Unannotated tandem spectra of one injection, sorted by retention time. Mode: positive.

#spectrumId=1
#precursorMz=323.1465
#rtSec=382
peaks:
154.0762; 2
155.0863; 2
165.0729; 3
187.0326; 2
211.0768; 5
213.0643; 2
217.0553; 3
239.0773; 3
241.0452; 4
254.1463; 2
255.0676; 3
259.0917; 2
268.0530; 2
269.0826; 2
270.0717; 2
271.0979; 3
272.0723; 2
281.0263; 2
281.0809; 19
282.0795; 4
285.1168; 2
291.0824; 2
291.2043; 2
299.0934; 8
310.0814; 2
317.0574; 2
321.2496; 2
323.1473; 100
//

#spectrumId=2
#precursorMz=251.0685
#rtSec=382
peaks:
95.0847; 11
123.0417; 12
123.0779; 11
131.0027; 12
137.1045; 13
171.0513; 16
176.9619; 9
195.0486; 7
203.0195; 7
209.1499; 11
210.1386; 9
216.0512; 13
218.1053; 13
225.0640; 11
233.1321; 13
251.0676; 100
//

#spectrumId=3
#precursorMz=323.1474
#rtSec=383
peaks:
81.0697; 4
150.1064; 1
152.0604; 2
213.0639; 2
215.1431; 2
217.0477; 2
227.0719; 3
237.0073; 2
239.0754; 5
240.0773; 2
255.0585; 3
259.0951; 3
261.0986; 2
265.0801; 2
271.0997; 2
272.0693; 2
281.0808; 37
281.1180; 1
281.2758; 2
282.0801; 4
283.0835; 2
285.1127; 2
291.0783; 2
299.0852; 2
300.0382; 2
311.1105; 2
321.1521; 2
323.1475; 100
//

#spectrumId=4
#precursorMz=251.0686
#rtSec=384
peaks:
83.0868; 6
95.0837; 3
132.0429; 9
132.9617; 7
139.1174; 6
155.1393; 4
159.0832; 6
164.0609; 5
175.1434; 10
178.0706; 6
193.0777; 8
195.0735; 6
200.0466; 8
204.0346; 5
233.1536; 5
251.0672; 100
//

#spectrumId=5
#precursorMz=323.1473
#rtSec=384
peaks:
94.0758; 2
135.1184; 6
141.0237; 2
182.0741; 2
182.9539; 2
183.0817; 2
188.9255; 2
211.1118; 3
217.0481; 2
225.0947; 3
234.0726; 2
235.2039; 3
239.0663; 3
241.0540; 5
253.0809; 2
255.0607; 3
256.0724; 2
265.0811; 3
271.0986; 4
281.0756; 41
281.1581; 5
282.0805; 6
284.2117; 2
290.0762; 5
291.1395; 2
297.1100; 5
305.2568; 2
323.1470; 100
//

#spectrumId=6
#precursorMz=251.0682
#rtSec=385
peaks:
100.9931; 6
109.1017; 8
148.0502; 10
149.1009; 7
177.0507; 4
179.0730; 6
194.0704; 6
195.0610; 12
210.0483; 5
224.1315; 4
231.0829; 12
234.1288; 6
238.0903; 11
249.1929; 6
251.0692; 100
//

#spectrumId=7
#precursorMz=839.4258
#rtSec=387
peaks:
109.0979; 2
120.0815; 4
158.1373; 2
163.0408; 2
203.0629; 2
259.0816; 2
272.0605; 2
314.2681; 2
340.1477; 2
347.0933; 4
353.0023; 2
355.1676; 3
365.1096; 4
381.1004; 2
382.2542; 3
400.0427; 2
423.1915; 5
428.2068; 2
446.1436; 2
497.2955; 3
515.3201; 11
527.1705; 2
621.2362; 2
677.3698; 8
678.3710; 4
679.3760; 2
836.4220; 3
839.4264; 100
//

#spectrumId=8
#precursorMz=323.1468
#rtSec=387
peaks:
98.1037; 2
131.0848; 2
143.0844; 2
159.1113; 2
162.0886; 2
170.0658; 2
185.0557; 3
201.1643; 2
212.0977; 2
212.8137; 3
215.1826; 2
233.0785; 2
233.1419; 8
237.0447; 2
239.0693; 6
241.0490; 12
253.0867; 3
255.0571; 3
259.1011; 3
272.0730; 2
281.0782; 35
282.0776; 4
296.3169; 2
299.0981; 6
315.1046; 2
321.2373; 2
321.3192; 2
323.1469; 100
//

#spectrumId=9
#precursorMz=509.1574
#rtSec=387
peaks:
76.0244; 5
173.0818; 6
181.0891; 6
187.1491; 5
223.0645; 5
238.0475; 5
244.1044; 5
251.0713; 40
253.0669; 6
265.0801; 6
267.0633; 13
268.0629; 6
269.0411; 5
269.0786; 5
279.1483; 5
281.0286; 5
281.0806; 100
282.0848; 22
287.0935; 5
291.0763; 6
299.0870; 25
353.6718; 6
371.0457; 5
393.1881; 5
406.0862; 7
460.6978; 5
507.2222; 5
509.1526; 72
//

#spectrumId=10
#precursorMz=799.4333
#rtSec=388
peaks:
91.0365; 17
117.0738; 14
136.0753; 14
145.0490; 20
153.0199; 19
237.1045; 15
245.1173; 14
281.0812; 39
295.0915; 13
311.1392; 15
313.2732; 33
314.2773; 21
331.2870; 18
354.8710; 13
356.1521; 18
392.0551; 12
397.0870; 17
402.2437; 13
403.1797; 13
411.1093; 31
428.6931; 12
457.3131; 21
522.2054; 14
533.3035; 13
537.6062; 14
638.2670; 16
676.1921; 13
799.4337; 100
//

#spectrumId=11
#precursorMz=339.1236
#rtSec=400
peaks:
97.1022; 3
121.0633; 5
149.0588; 6
165.0188; 3
177.0236; 8
177.0536; 7
195.0652; 3
203.0318; 4
204.0487; 4
219.0650; 99
220.0690; 26
237.0792; 3
259.0981; 3
279.1145; 3
281.0767; 4
282.0723; 5
282.0934; 3
310.0714; 7
321.1705; 3
324.0317; 3
324.1133; 4
337.1099; 8
337.1424; 5
337.1725; 4
337.2054; 3
337.2351; 4
337.2722; 12
339.1251; 100
//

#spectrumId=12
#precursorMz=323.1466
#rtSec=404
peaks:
168.0558; 4
185.0568; 4
203.1790; 3
220.1484; 4
239.0720; 5
241.0837; 3
253.0275; 6
255.0569; 4
266.0821; 7
268.0614; 5
270.0753; 5
271.0988; 8
281.0799; 43
281.2029; 4
282.0827; 9
290.0816; 4
292.0959; 4
293.0970; 3
294.0779; 46
295.0833; 12
296.0848; 5
297.1104; 7
299.0827; 9
306.1042; 4
309.1004; 9
310.0977; 3
321.2027; 4
323.1459; 100
//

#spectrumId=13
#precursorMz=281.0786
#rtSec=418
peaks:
91.0549; 5
103.0370; 5
105.0711; 7
118.9184; 8
124.9968; 7
170.0442; 9
175.1121; 6
178.0245; 8
184.0723; 5
187.1195; 7
204.0428; 5
216.9801; 7
220.2063; 6
223.0944; 6
224.1315; 14
227.0598; 7
239.1078; 6
243.1799; 7
245.1136; 6
251.1020; 4
267.0797; 8
279.1648; 7
281.0808; 100
//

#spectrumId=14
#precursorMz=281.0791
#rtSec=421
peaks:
126.1381; 13
128.0694; 12
130.0697; 14
149.1315; 6
156.0404; 12
161.0480; 11
177.1248; 11
190.0459; 4
193.9274; 9
207.1331; 10
217.0727; 7
220.1356; 10
229.0860; 10
229.1172; 12
238.1321; 18
250.0765; 15
262.1233; 10
263.0924; 12
263.2412; 11
264.1900; 9
268.1309; 14
275.0609; 12
279.1301; 11
279.1564; 11
281.0806; 100
//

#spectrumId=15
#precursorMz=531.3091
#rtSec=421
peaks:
98.9838; 7
119.0910; 5
121.1032; 10
123.0824; 9
127.0151; 19
133.0977; 7
159.1134; 7
163.0750; 7
179.1432; 23
195.0051; 38
201.0504; 10
259.0965; 13
289.2194; 16
290.2147; 5
305.2100; 6
313.1056; 5
331.2642; 36
332.2646; 20
337.2757; 12
349.2736; 8
350.2864; 6
405.3016; 100
406.3076; 47
413.2663; 7
511.3972; 5
528.3705; 22
528.6862; 5
531.3088; 42
//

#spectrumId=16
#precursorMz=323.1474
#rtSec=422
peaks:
183.0806; 14
185.0819; 3
203.0319; 3
227.0721; 5
229.0626; 4
246.1887; 3
248.0711; 3
253.0843; 5
255.0634; 4
258.0930; 3
262.0489; 4
266.0760; 5
267.0622; 3
268.0585; 4
281.0758; 25
282.0850; 6
285.1110; 5
290.0801; 6
294.0745; 20
295.0857; 4
297.1154; 6
299.0791; 4
309.0909; 4
320.0648; 3
321.1444; 3
321.1912; 3
321.2433; 7
323.1466; 100
//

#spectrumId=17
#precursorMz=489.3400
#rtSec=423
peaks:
131.0491; 1
189.0540; 1
194.0948; 1
227.0670; 1
229.0463; 1
229.0855; 1
237.2224; 1
239.2438; 2
243.0995; 1
244.0605; 1
246.7426; 1
251.0677; 4
252.0764; 1
259.0959; 6
260.1186; 1
265.0856; 6
272.0529; 2
273.0628; 2
313.2777; 1
337.2744; 1
419.1669; 1
470.1563; 1
471.1813; 1
472.1904; 1
486.2611; 1
486.2951; 1
487.3948; 1
489.3415; 100
//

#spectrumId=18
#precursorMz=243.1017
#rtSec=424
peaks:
127.0477; 8
128.0637; 10
131.0491; 100
134.0378; 10
143.0490; 20
145.0652; 9
150.0522; 9
159.0394; 21
161.0576; 17
168.0604; 11
172.0854; 9
173.0592; 11
174.0686; 10
175.0394; 22
182.0945; 10
185.0593; 13
185.0990; 10
187.0371; 19
188.0394; 11
188.0651; 9
189.0569; 98
199.0373; 15
201.0567; 42
213.0587; 15
215.0664; 19
226.1849; 11
236.0158; 11
243.1034; 93
//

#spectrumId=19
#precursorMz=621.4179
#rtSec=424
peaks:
95.0851; 2
128.0043; 1
186.9593; 3
218.0470; 1
258.0795; 2
259.0936; 1
265.0095; 2
272.0692; 2
273.0715; 2
283.0190; 10
284.0546; 2
286.0715; 6
315.0702; 2
339.2931; 3
359.2195; 2
363.2087; 3
364.2224; 3
365.1400; 1
379.1187; 2
385.1418; 2
443.9706; 1
494.2081; 1
558.0078; 2
563.2133; 2
565.2597; 2
575.2960; 1
610.2350; 2
621.4186; 100
//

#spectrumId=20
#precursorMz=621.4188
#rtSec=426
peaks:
108.0575; 3
203.0566; 2
283.0271; 7
286.0790; 3
287.0749; 4
295.1169; 3
331.9484; 2
339.2893; 3
363.2173; 6
364.2192; 3
393.9672; 3
449.1958; 3
464.2196; 4
475.9982; 3
477.1814; 3
477.2159; 3
509.2304; 2
550.2173; 2
551.2234; 3
565.2458; 6
581.2448; 3
596.2563; 3
607.2552; 2
610.2405; 8
611.2500; 4
618.2513; 3
619.3470; 2
621.4201; 100
//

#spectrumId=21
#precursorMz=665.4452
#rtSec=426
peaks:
79.0500; 4
91.0398; 9
111.1182; 3
115.0377; 3
135.1153; 3
183.0674; 6
201.0772; 5
220.0688; 4
259.1048; 3
265.2603; 5
306.1045; 3
339.2932; 39
340.2942; 5
360.1856; 5
363.2297; 3
381.3076; 4
407.1837; 3
411.1001; 4
413.1304; 3
424.3195; 4
465.3299; 7
483.3321; 12
484.3370; 4
501.3387; 7
623.2590; 5
649.1876; 7
663.3953; 28
665.4444; 100
//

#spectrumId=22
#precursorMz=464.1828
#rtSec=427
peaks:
105.0702; 4
111.0811; 4
123.1158; 4
177.0918; 5
192.0221; 5
202.1653; 6
205.0141; 4
205.0845; 5
222.0884; 7
223.0930; 6
229.0925; 5
240.0997; 6
265.0839; 100
266.0870; 17
267.1295; 6
278.0503; 5
291.0816; 7
311.2545; 12
327.2014; 5
333.0190; 5
342.0750; 5
380.1388; 6
404.8208; 5
440.2504; 7
441.7265; 4
444.1177; 4
462.2704; 6
464.1841; 46
//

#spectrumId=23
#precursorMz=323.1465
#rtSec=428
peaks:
78.0032; 5
93.0702; 5
105.0688; 7
133.1017; 8
145.0983; 12
146.1047; 6
155.0870; 7
155.1235; 5
159.1154; 6
161.1338; 5
202.1679; 11
203.1058; 9
211.0759; 10
213.0579; 5
219.1843; 6
229.0883; 10
239.0715; 9
243.1206; 7
264.0773; 5
266.0797; 5
281.0803; 77
282.0901; 9
290.0836; 8
294.0763; 34
297.1157; 5
300.1552; 5
321.2041; 5
323.1475; 100
//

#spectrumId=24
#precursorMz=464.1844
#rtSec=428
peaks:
81.0678; 9
89.0619; 9
96.0862; 12
107.0841; 10
115.0534; 11
150.0863; 12
156.0357; 13
161.0947; 9
183.0438; 12
194.1106; 13
197.0624; 12
219.0663; 11
229.0894; 24
263.0919; 13
265.0820; 100
266.0933; 19
273.0834; 11
309.1177; 12
311.2521; 19
317.2227; 12
340.1177; 10
347.1401; 13
370.0566; 10
375.1077; 9
382.0918; 10
425.2628; 9
462.3015; 9
464.1779; 43
//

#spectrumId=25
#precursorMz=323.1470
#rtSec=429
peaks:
89.0573; 5
134.0602; 4
159.1204; 3
163.1486; 4
183.0814; 4
185.0610; 4
197.1358; 3
201.0553; 3
223.0436; 3
225.0881; 5
227.0594; 3
229.0880; 6
239.0748; 6
241.0511; 9
255.0576; 3
262.0672; 3
269.0621; 3
281.0806; 49
291.0967; 3
292.0809; 3
294.0753; 5
297.1142; 4
299.0858; 8
313.1319; 4
321.1283; 4
321.1499; 3
321.2457; 3
323.1469; 100
//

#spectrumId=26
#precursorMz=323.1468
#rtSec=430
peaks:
115.0054; 3
130.0428; 4
169.0640; 4
171.0773; 4
172.0531; 4
183.0804; 3
201.1635; 6
203.0303; 6
219.1814; 4
227.0717; 11
229.0878; 4
239.0686; 11
241.0444; 5
249.0754; 7
255.0666; 5
258.1679; 3
271.0940; 6
271.3073; 4
273.1157; 4
281.0781; 60
282.0783; 6
285.1122; 4
288.1060; 5
294.0759; 8
299.0853; 4
321.1755; 5
321.2233; 4
323.1483; 100
//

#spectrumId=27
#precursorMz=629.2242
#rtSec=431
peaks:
329.1592; 9
329.2445; 13
439.1330; 16
439.1745; 9
440.1780; 8
441.1923; 40
442.1747; 8
452.1502; 9
454.1773; 12
467.1730; 10
468.1773; 17
469.1712; 18
470.1802; 11
481.1491; 34
497.1767; 15
501.1705; 11
511.1734; 8
525.1831; 9
541.2120; 32
542.2089; 19
543.2146; 8
569.2025; 73
570.2083; 30
570.4082; 8
571.1694; 8
571.2128; 16
627.2888; 13
629.2233; 100
//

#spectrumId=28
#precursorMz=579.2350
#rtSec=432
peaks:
92.9296; 4
147.1229; 3
187.0718; 3
201.0665; 3
266.1564; 3
281.0789; 31
283.2216; 7
284.2264; 3
299.0882; 6
319.0720; 3
319.2223; 8
320.1025; 3
321.1004; 5
321.1461; 84
322.1478; 16
323.1423; 5
334.0994; 4
345.0889; 3
349.0535; 4
349.0880; 3
349.1438; 26
350.1398; 13
351.1453; 4
412.2000; 3
435.7962; 3
509.2621; 3
577.3067; 4
577.3910; 100
//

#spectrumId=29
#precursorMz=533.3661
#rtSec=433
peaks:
87.0430; 3
127.0158; 3
145.0994; 3
157.0629; 3
162.9460; 2
179.1430; 4
182.0298; 2
183.0383; 3
183.1243; 2
195.0035; 3
195.0669; 2
229.0837; 3
259.0972; 5
279.1012; 3
289.1163; 2
293.2094; 3
331.2585; 7
338.2470; 4
348.9789; 2
405.3083; 7
406.2201; 3
406.3021; 8
461.2683; 5
530.1971; 5
530.3569; 5
531.2782; 13
531.3757; 5
533.3656; 100
//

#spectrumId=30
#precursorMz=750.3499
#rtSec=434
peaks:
226.0753; 12
239.0803; 14
281.0713; 10
289.0575; 10
293.1369; 12
335.0614; 12
340.9638; 10
463.2111; 20
477.2257; 22
493.1676; 17
495.1237; 13
503.1928; 11
507.2245; 18
521.2112; 10
530.1386; 11
535.2268; 11
547.2325; 11
549.2464; 20
550.2662; 14
551.2693; 10
577.2915; 20
578.3009; 10
637.3021; 98
638.2977; 35
639.3040; 18
665.2073; 11
748.2230; 12
750.3472; 100
//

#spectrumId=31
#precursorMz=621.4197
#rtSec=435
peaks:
247.1134; 9
310.0662; 8
403.1840; 8
415.1142; 8
425.1869; 8
431.1523; 10
433.2025; 9
446.1836; 8
461.1990; 10
462.1767; 9
464.2068; 9
473.2300; 11
477.2249; 8
506.2075; 9
507.2383; 9
521.2581; 9
531.2390; 8
535.1983; 10
550.2139; 11
557.2283; 9
575.2269; 23
576.2234; 10
579.2228; 15
591.2231; 10
593.2369; 26
607.2572; 49
608.2491; 13
621.4191; 100
//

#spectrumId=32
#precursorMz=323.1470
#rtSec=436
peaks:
105.1061; 3
147.0813; 3
155.1807; 3
175.0417; 3
191.0209; 3
201.0544; 4
204.9131; 3
210.0647; 5
213.0491; 6
241.0480; 6
260.0932; 3
263.0937; 3
266.0827; 4
272.1519; 3
281.0766; 23
282.0808; 12
282.1384; 4
284.2547; 5
285.1129; 7
292.0856; 4
294.0705; 8
297.1120; 5
299.0862; 8
300.0898; 6
305.2703; 6
321.1871; 5
321.2387; 7
323.1458; 100
//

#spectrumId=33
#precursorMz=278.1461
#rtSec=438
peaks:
79.0534; 3
85.0648; 2
93.0690; 5
96.0275; 2
97.1013; 2
109.0241; 2
112.9892; 4
119.0162; 3
120.0249; 2
123.1157; 2
124.0120; 2
131.0011; 27
147.0300; 7
149.0123; 10
155.0021; 2
156.0360; 40
158.0404; 2
165.0355; 2
167.0240; 3
179.0043; 2
189.0961; 2
209.0297; 2
219.0170; 2
227.0228; 1
250.0666; 2
250.1134; 1
263.2324; 2
278.1459; 100
//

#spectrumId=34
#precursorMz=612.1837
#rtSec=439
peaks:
98.0615; 3
174.1380; 3
207.9916; 3
210.1381; 3
215.1762; 3
225.1617; 4
226.1667; 4
283.2278; 3
285.2236; 3
286.0783; 4
301.0069; 3
301.1817; 3
320.1987; 3
322.0974; 3
349.1410; 3
350.1432; 4
361.1028; 4
367.2087; 4
374.1372; 3
415.2982; 3
492.3495; 6
557.7482; 3
588.7308; 4
609.2148; 4
609.2552; 3
609.2969; 3
609.3974; 3
612.1834; 100
//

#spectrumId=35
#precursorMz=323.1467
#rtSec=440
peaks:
119.0846; 3
149.0984; 4
152.0628; 3
158.0685; 3
159.1163; 5
181.1389; 3
189.1583; 4
195.0509; 5
198.9657; 3
229.0034; 4
229.0738; 3
237.1183; 4
239.0722; 5
255.0676; 7
267.0515; 3
281.0775; 56
282.0953; 7
285.1086; 7
290.0870; 7
294.0788; 12
297.1127; 7
299.0918; 16
300.0920; 8
305.2698; 4
308.8226; 4
321.2060; 3
321.2402; 8
323.1472; 100
//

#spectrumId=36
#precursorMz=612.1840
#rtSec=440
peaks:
93.0722; 9
95.0499; 8
100.0780; 7
121.1010; 9
185.1335; 7
199.1459; 12
209.1342; 11
244.0600; 9
252.0004; 9
267.2106; 7
303.1902; 8
307.2303; 7
314.0583; 7
323.0718; 8
351.1348; 12
352.1565; 9
355.1753; 9
365.2064; 9
446.2510; 8
451.2269; 9
467.2122; 8
509.3237; 9
569.2514; 11
609.2038; 12
609.2910; 13
610.3676; 9
610.5042; 17
612.1842; 100
//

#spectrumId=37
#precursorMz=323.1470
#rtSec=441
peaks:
89.0585; 5
145.1033; 3
151.0983; 3
173.1298; 5
183.0809; 3
188.1113; 3
239.0707; 13
241.0480; 7
243.1016; 4
250.0861; 3
253.0893; 9
255.0660; 4
269.1167; 3
271.0927; 3
281.0785; 39
282.0817; 10
290.0766; 3
294.0773; 3
294.1748; 3
295.0847; 4
297.1118; 9
299.0762; 6
299.1076; 4
311.0668; 3
319.2046; 3
321.1834; 3
321.2424; 4
323.1473; 100
//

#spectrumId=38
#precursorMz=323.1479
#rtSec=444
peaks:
81.0697; 3
83.0916; 3
95.0826; 3
128.0615; 3
133.0671; 3
145.0240; 3
183.0846; 3
185.0668; 3
187.0363; 3
189.0884; 3
203.0361; 3
211.0740; 4
239.0672; 3
241.0490; 10
250.1006; 3
250.1565; 3
255.0643; 5
266.0818; 3
271.0898; 3
278.1536; 5
281.0798; 45
282.0841; 8
292.0933; 3
294.0672; 4
299.0833; 4
312.1152; 3
321.2442; 5
323.1480; 100
//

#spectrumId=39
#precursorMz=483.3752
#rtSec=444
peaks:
79.0733; 1
81.0907; 5
93.0937; 2
95.1100; 5
97.0906; 1
109.1281; 2
115.0825; 1
117.1005; 1
119.1164; 1
121.1328; 3
133.1377; 1
135.1521; 2
149.0365; 38
149.1701; 1
159.1552; 1
167.0533; 2
189.1057; 1
203.1230; 1
223.0936; 2
259.1661; 1
261.2946; 1
335.3442; 16
336.3494; 4
337.3580; 1
357.3331; 4
358.3389; 2
471.3054; 1
483.3765; 100
//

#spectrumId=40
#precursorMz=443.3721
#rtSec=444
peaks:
91.0704; 5
95.1099; 6
99.0102; 15
133.1338; 5
133.1580; 5
143.1033; 6
149.1780; 5
155.0511; 61
183.0901; 100
184.0904; 9
187.1964; 9
191.1756; 9
228.1657; 5
233.2855; 8
243.2766; 7
261.2912; 27
262.2917; 15
297.3191; 5
335.2277; 5
389.4179; 5
403.2415; 8
403.2944; 14
405.4210; 5
415.3277; 5
426.3224; 6
440.9413; 7
441.3080; 8
441.3740; 12
//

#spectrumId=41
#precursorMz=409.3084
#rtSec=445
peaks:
83.1064; 3
89.0865; 4
132.1345; 3
147.1503; 4
152.1470; 3
155.1262; 7
161.1759; 4
165.0617; 100
166.0638; 12
176.1637; 3
188.0889; 3
189.1788; 5
190.0656; 4
190.1777; 3
191.0965; 3
213.1483; 5
221.1424; 5
222.1464; 5
222.1995; 4
278.7232; 5
318.3717; 4
338.1815; 4
353.2331; 49
354.2358; 13
389.3682; 9
407.3769; 6
407.4506; 3
409.3095; 50
//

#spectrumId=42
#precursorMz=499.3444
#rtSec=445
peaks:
118.9512; 10
123.0736; 3
136.9669; 9
143.1151; 3
154.9817; 3
165.0064; 21
183.0215; 13
184.1200; 3
201.0376; 4
230.1863; 3
236.2114; 4
239.0638; 6
257.0785; 5
259.1645; 5
275.0842; 4
317.2627; 24
318.2704; 5
335.2787; 25
415.2674; 3
425.2872; 7
471.3099; 12
472.3111; 5
481.3263; 5
481.5039; 4
496.4661; 3
497.4453; 5
497.4891; 3
499.3438; 100
//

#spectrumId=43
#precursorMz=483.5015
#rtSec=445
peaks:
79.0951; 2
81.1124; 3
93.1178; 2
105.1241; 1
121.1631; 2
149.0756; 37
150.0786; 2
165.0485; 1
167.0984; 2
183.0663; 1
189.1558; 1
201.1558; 2
223.1511; 2
317.3432; 1
335.3689; 1
357.4252; 3
375.4501; 1
481.5830; 1
483.5023; 100
//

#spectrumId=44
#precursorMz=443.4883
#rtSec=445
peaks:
81.1133; 3
99.0365; 19
111.9187; 3
113.1209; 3
121.1270; 3
123.1081; 4
133.1707; 3
137.0663; 3
155.0910; 54
156.0929; 5
183.1384; 100
184.1456; 4
188.2025; 4
195.1611; 4
199.2193; 3
203.2557; 4
216.1953; 4
221.2673; 3
228.2126; 4
237.2372; 5
244.2247; 4
265.1491; 4
314.2584; 4
405.3480; 4
441.0527; 3
441.4440; 6
441.4867; 7
443.4929; 7
//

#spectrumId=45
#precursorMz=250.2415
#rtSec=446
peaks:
79.0970; 8
81.1117; 18
82.1141; 7
91.1022; 19
93.1188; 31
107.9517; 6
117.1318; 14
118.9824; 59
137.0016; 100
145.1752; 6
155.0234; 59
159.0196; 6
165.0484; 30
173.0451; 17
183.0690; 42
193.0601; 26
195.0558; 8
195.1630; 7
201.0876; 40
201.1680; 6
211.0840; 7
215.1793; 6
219.1105; 47
229.1089; 6
236.2192; 7
239.1247; 12
240.1274; 7
247.1198; 17
//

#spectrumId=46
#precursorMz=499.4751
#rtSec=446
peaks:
89.1069; 8
97.0788; 10
118.9833; 12
137.0051; 15
155.0242; 9
165.0502; 39
165.1803; 7
167.1198; 5
183.0695; 31
201.0882; 39
219.1020; 7
236.2807; 9
239.1244; 4
243.2286; 5
257.1365; 5
259.2323; 6
283.0285; 6
317.3462; 49
318.3453; 8
335.3655; 28
336.3696; 7
425.4045; 7
453.4090; 5
471.4251; 25
481.4493; 12
496.6003; 6
497.5305; 9
499.4761; 100
//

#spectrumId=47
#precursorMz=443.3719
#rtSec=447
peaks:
99.0093; 8
118.1160; 5
147.1499; 4
149.1734; 15
151.1179; 5
155.0498; 49
156.0552; 7
171.1545; 5
173.1810; 4
177.1275; 6
183.0905; 100
184.0912; 5
195.1530; 4
201.1075; 4
243.2646; 5
244.7793; 5
261.1792; 5
261.2871; 13
262.2935; 4
311.2193; 4
369.2794; 4
376.2161; 4
383.2839; 5
385.3177; 4
424.2130; 4
425.4579; 8
441.3778; 6
443.3740; 5
//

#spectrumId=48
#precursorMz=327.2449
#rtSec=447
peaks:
177.0979; 2
183.1276; 5
203.0884; 6
211.1295; 4
213.1134; 4
217.1080; 6
225.1495; 3
227.0902; 2
229.1102; 3
239.1336; 21
240.1332; 3
241.1121; 10
241.1441; 2
242.1145; 2
243.1647; 2
253.1557; 5
254.1548; 2
255.1320; 9
256.1322; 2
259.1622; 7
271.1695; 20
272.1713; 4
273.1840; 2
285.1862; 18
286.1894; 3
297.1895; 21
325.2126; 3
327.2456; 100
//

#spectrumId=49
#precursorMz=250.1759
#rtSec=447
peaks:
79.0733; 23
81.0904; 34
83.1065; 9
91.0791; 8
93.0926; 20
95.1095; 26
96.1145; 10
109.1304; 22
118.9509; 67
131.1172; 14
135.1519; 12
136.9682; 100
154.9819; 35
165.0059; 48
172.9973; 13
177.1053; 7
183.0207; 51
191.0103; 18
193.0089; 15
201.0381; 27
201.2223; 10
208.8269; 8
211.0235; 12
219.0489; 16
219.1171; 8
229.0408; 38
233.1218; 8
250.1769; 27
//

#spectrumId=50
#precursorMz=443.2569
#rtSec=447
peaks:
76.0919; 4
88.9743; 4
98.9849; 20
119.0838; 12
123.0426; 6
127.0165; 6
150.1342; 5
155.0101; 33
183.0429; 100
184.0564; 7
207.1543; 8
222.9715; 4
227.0600; 4
239.0569; 4
245.9975; 5
247.1753; 4
261.2206; 11
296.0815; 5
317.1868; 5
320.9808; 4
353.2133; 5
370.0327; 4
373.1194; 5
399.7329; 4
432.2445; 6
440.2022; 4
441.2515; 7
443.2587; 8
//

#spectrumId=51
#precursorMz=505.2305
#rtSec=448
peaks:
96.0463; 3
124.9392; 15
153.0511; 5
170.9810; 21
186.9760; 4
189.0197; 4
203.0717; 5
214.9959; 3
215.0683; 4
227.0038; 6
229.0895; 9
245.0249; 5
250.1055; 3
251.0685; 18
259.1002; 9
263.0313; 5
267.1040; 4
281.0771; 15
286.0703; 5
318.1498; 4
321.1682; 4
371.1065; 4
414.1187; 3
459.1855; 6
460.1885; 7
502.3604; 9
503.3560; 50
505.2305; 100
//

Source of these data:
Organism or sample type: Citrus sinensis
Instrument: maXis 4G
Preparation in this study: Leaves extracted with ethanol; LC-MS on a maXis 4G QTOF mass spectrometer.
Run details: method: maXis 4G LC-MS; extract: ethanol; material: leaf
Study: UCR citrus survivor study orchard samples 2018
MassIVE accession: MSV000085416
